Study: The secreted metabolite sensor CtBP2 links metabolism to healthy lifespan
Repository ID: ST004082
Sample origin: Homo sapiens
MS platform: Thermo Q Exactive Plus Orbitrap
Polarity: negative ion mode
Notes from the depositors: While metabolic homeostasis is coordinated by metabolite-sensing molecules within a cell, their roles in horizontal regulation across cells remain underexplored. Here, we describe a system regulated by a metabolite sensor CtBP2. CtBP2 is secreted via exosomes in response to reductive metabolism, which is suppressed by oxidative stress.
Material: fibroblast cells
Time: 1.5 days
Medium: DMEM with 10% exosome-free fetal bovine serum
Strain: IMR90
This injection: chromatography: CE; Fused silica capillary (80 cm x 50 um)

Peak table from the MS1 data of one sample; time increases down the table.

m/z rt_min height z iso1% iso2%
75.562 14.44 1.9e4 - - -
76.970 14.45 1.7e4 - - -
94.981 14.47 4.7e4 - - -
344.918 14.47 7.8e3 - - -
108.996 14.48 3.7e4 - - -
76.970 14.48 1.5e4 - - -
444.972 14.49 6.5e3 - - -
108.996 14.52 3.7e4 - - -
76.970 14.54 1.7e4 - - -
80.963 14.54 5.1e3 - - -
75.562 14.56 1.8e4 - - -
76.970 14.56 1.8e4 - - -
108.996 14.57 3.7e4 - - -
96.960 14.60 9.3e3 - - -
94.981 14.61 4.9e4 - - -
80.963 14.62 5.9e3 - - -
78.960 14.65 5.9e3 - - -
76.970 14.68 1.6e4 - - -
75.562 14.69 2.0e4 - - -
96.967 14.69 6.0e3 - - -
96.960 14.71 8.0e3 - - -
184.985 14.71 6.8e3 - - -
282.962 14.71 5.6e3 - - -
380.939 14.73 5.2e3 - - -
414.845 14.74 9.3e3 - - -
108.996 14.75 3.6e4 - - -
158.925 14.75 1.3e4 - - -
176.936 14.75 4.8e4 - - -
76.970 14.76 1.7e4 - - -
98.974 14.76 9.3e3 - - -
96.960 14.78 8.3e3 - - -
155.002 14.81 1.3e4 - - -
108.996 14.83 3.6e4 - - -
75.561 14.83 1.9e4 - - -
80.963 14.84 5.1e3 - - -
76.970 14.86 1.7e4 - - -
76.970 14.88 1.6e4 - - -
94.981 14.90 4.4e4 - - -
80.963 14.91 5.5e3 - - -
176.936 14.94 4.6e4 - - -
555.994 14.94 5.3e3 - - -
108.996 14.95 3.8e4 - - -
184.985 15.01 4.1e4 - - -
282.962 15.02 2.6e4 1 5 -
105.019 15.02 5.4e3 - - -
176.936 15.03 4.6e4 - - -
76.970 15.03 1.9e4 - - -
370.978 15.03 8.3e3 - - -
94.981 15.04 5.0e4 - - -
380.939 15.04 2.5e4 - - -
75.562 15.04 2.1e4 - - -
478.916 15.04 8.5e3 - - -
98.974 15.07 1.0e4 - - -
96.968 15.07 7.5e3 - - -
155.002 15.10 1.2e4 - - -
158.925 15.12 1.3e4 - - -
96.960 15.16 8.5e3 - - -
76.970 15.18 1.8e4 - - -
176.936 15.20 4.8e4 - - -
108.996 15.21 3.6e4 - - -
512.822 15.23 2.6e4 - - -
75.561 15.24 1.9e4 - - -
76.970 15.24 1.8e4 - - -
158.925 15.24 1.3e4 - - -
94.981 15.27 5.0e4 - - -
75.561 15.27 1.9e4 - - -
444.972 15.28 7.0e3 - - -
108.996 15.32 3.7e4 - - -
155.002 15.33 1.3e4 - - -
73.029 15.37 1.4e4 - - -
96.960 15.37 9.4e3 - - -
174.947 15.38 4.6e4 - - -
76.970 15.38 1.8e4 - - -
98.974 15.38 8.4e3 - - -
76.970 15.43 1.8e4 - - -
108.996 15.50 3.9e4 - - -
155.002 15.50 1.3e4 - - -
98.974 15.50 1.0e4 - - -
158.925 15.51 1.3e4 - - -
108.996 15.56 3.3e4 - - -
76.970 15.58 1.8e4 - - -
176.936 15.58 4.5e4 - - -
96.960 15.61 8.3e3 - - -
166.066 15.62 5.9e3 - - -
176.936 15.63 4.7e4 - - -
94.981 15.65 5.2e4 - - -
76.970 15.65 1.7e4 - - -
254.913 15.67 5.3e3 - - -
80.963 15.68 6.6e3 - - -
117.019 15.69 2.0e4 - - -
108.996 15.70 3.4e4 - - -
75.561 15.70 1.8e4 - - -
94.981 15.71 4.5e4 - - -
76.970 15.71 1.7e4 - - -
117.019 15.73 4.5e4 1 4 -
73.029 15.73 1.8e4 - - -
108.996 15.74 3.6e4 - - -
176.936 15.75 5.0e4 - - -
181.072 15.75 1.9e4 - - -
75.561 15.77 1.7e4 - - -
205.035 15.77 7.8e3 - - -
443.977 15.77 7.1e3 1 14 -
96.960 15.78 6.7e3 - - -
166.975 15.79 2.0e4 - - -
76.970 15.80 1.7e4 - - -
362.928 15.81 1.5e4 - - -
346.000 15.81 7.2e3 - - -
145.014 15.82 2.6e4 - - -
264.952 15.82 1.3e4 - - -
372.889 15.83 6.1e3 - - -
133.014 15.85 1.7e5 - - -
248.023 15.85 1.7e4 - - -
158.925 15.85 1.7e4 - - -
101.024 15.85 9.8e3 - - -
115.004 15.86 1.4e4 - - -
470.866 15.86 5.0e3 - - -
94.980 15.87 4.6e4 - - -
242.991 15.87 9.3e3 - - -
176.936 15.88 6.0e4 - - -
76.970 15.88 1.7e4 - - -
274.913 15.90 5.1e3 - - -
145.014 15.92 5.7e4 - - -
101.024 15.92 1.3e4 - - -
94.981 15.93 4.6e4 - - -
89.024 15.93 1.1e4 - - -
115.004 15.94 5.8e4 1 6 2
555.994 15.95 5.5e3 - - -
230.991 15.96 1.1e5 1 5 2
76.970 15.96 1.7e4 - - -
267.036 15.96 1.1e4 1 13 -
98.974 15.96 8.2e3 - - -
274.025 15.96 8.0e3 - - -
328.968 15.96 2.1e4 1 6 -
71.014 15.96 6.6e3 - - -
275.021 15.97 3.3e4 - - -
365.012 15.97 1.3e4 - - -
101.024 16.02 9.6e3 - - -
75.561 16.07 1.8e4 - - -
76.970 16.08 1.7e4 - - -
174.947 16.09 3.4e4 - - -
76.970 16.10 1.9e4 - - -
94.981 16.11 4.6e4 - - -
158.925 16.11 1.4e4 - - -
98.974 16.13 8.8e3 - - -
75.561 16.14 1.9e4 - - -
176.936 16.15 5.1e4 - - -
94.981 16.19 4.9e4 - - -
334.879 16.20 1.5e4 - - -
96.971 16.21 6.1e3 - - -
108.996 16.23 3.5e4 - - -
158.925 16.23 1.4e4 - - -
76.970 16.25 1.8e4 - - -
254.913 16.29 5.2e3 - - -
108.996 16.31 3.7e4 - - -
76.970 16.31 1.6e4 - - -
94.981 16.32 5.0e4 - - -
176.936 16.32 4.9e4 - - -
75.562 16.32 2.0e4 - - -
98.974 16.32 9.3e3 - - -
444.972 16.32 5.4e3 - - -
174.947 16.33 4.2e4 - - -
80.963 16.35 6.6e3 - - -
414.845 16.37 8.3e3 - - -
555.994 16.38 5.6e3 - - -
444.972 16.39 6.2e3 - - -
75.562 16.41 1.8e4 - - -
76.970 16.41 1.6e4 - - -
94.981 16.42 4.5e4 - - -
432.856 16.44 9.9e3 - - -
158.925 16.45 1.4e4 - - -
108.996 16.46 3.5e4 - - -
75.562 16.46 2.0e4 - - -
80.963 16.46 5.6e3 - - -
76.970 16.47 1.6e4 - - -
96.960 16.50 7.6e3 - - -
76.970 16.52 1.8e4 - - -
108.996 16.55 3.4e4 - - -
76.970 16.55 1.7e4 - - -
108.996 16.60 3.7e4 - - -
75.561 16.62 2.0e4 - - -
76.970 16.62 1.7e4 - - -
608.835 16.66 5.4e3 - - -
444.972 16.67 6.2e3 - - -
94.981 16.67 5.1e4 - - -
76.970 16.67 1.6e4 - - -
155.002 16.67 1.3e4 - - -
76.970 16.71 1.7e4 - - -
176.936 16.73 5.2e4 - - -
240.051 16.76 2.3e4 - - -
216.051 16.76 1.2e4 - - -
96.960 16.78 6.6e3 - - -
160.029 16.79 2.4e4 2 16 -
75.561 16.79 1.9e4 - - -
111.009 16.79 6.5e3 - - -
160.529 16.80 5.8e3 - - -
110.025 16.81 2.1e4 - - -
711.969 16.81 2.0e4 1 15 8
146.046 16.81 8.9e3 - - -
302.052 16.83 1.7e5 - - -
240.051 16.83 5.7e4 1 11 1
